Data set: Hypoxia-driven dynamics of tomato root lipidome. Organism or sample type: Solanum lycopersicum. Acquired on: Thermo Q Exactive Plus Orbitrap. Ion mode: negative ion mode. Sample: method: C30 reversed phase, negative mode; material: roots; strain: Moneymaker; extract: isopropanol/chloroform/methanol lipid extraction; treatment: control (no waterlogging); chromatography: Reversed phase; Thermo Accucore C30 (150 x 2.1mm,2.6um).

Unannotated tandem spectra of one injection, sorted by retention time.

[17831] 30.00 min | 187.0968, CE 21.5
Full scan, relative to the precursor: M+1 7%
59.0123 <4>;
99.9244 <9>;
100.9324 <4>;
115.9196 <5>;
116.9272 <5>;
125.0959 <55>;
126.0992 <3>;
129.9350 <3>;
142.8967 <15>;
143.8977 <22>;
158.8919 <22>;
159.8929 <37>;
169.0861 <4>;
187.0969 <100>

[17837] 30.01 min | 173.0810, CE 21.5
57.0330 <7>;
59.0123 <9>;
76.9573 <13>;
78.9531 <14>;
111.0801 <51>;
112.9842 <33>;
127.1116 <9>;
129.0542 <4>;
129.0910 <8>;
129.8784 <7>;
141.9061 <4>;
144.9337 <4>;
155.0706 <4>;
173.0810 <100>

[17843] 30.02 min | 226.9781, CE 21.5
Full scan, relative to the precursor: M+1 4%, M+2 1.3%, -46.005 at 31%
68.9942 <9>;
112.9842 <100>

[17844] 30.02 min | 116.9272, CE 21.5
71.0483 <1>;
73.0280 <6>;
99.0082 <1>;
99.9244 <10>;
100.9246 <1>;
116.9272 <100>

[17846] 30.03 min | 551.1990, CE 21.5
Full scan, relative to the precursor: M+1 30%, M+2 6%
68.9942 <10>;
112.9842 <100>

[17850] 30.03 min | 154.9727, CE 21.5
58.9900 <10>;
60.9856 <26>;
68.9943 <18>;
112.9842 <100>

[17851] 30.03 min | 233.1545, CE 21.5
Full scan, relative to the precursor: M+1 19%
83.0486 <1>;
101.9331 <1>;
112.9843 <9>;
137.0032 <1>;
138.9988 <24>;
144.9525 <1>;
158.8919 <1>;
158.9316 <1>;
159.8930 <1>;
188.9422 <4>;
189.9400 <1>;
200.8659 <6>;
200.9393 <7>;
201.8644 <5>;
201.9407 <6>;
233.1520 <100>

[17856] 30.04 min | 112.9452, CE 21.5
68.9942 <100>

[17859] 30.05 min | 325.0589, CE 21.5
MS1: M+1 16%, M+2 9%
161.0167 <1>;
162.0247 <31>;
163.0325 <15>;
325.0588 <100>

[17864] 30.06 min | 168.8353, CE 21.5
97.0646 <2>;
100.9659 <3>;
125.0596 <4>;
125.0958 <24>;
132.8662 <2>;
134.8639 <7>;
134.8936 <3>;
168.8353 <100>

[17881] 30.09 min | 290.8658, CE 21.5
164.8880 <11>;
258.8757 <100>

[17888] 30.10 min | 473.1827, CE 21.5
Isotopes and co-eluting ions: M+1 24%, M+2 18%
68.9942 <14>;
69.9866 <39>;
69.9908 <15>;
82.0227 <6>;
112.9842 <100>;
128.0016 <6>
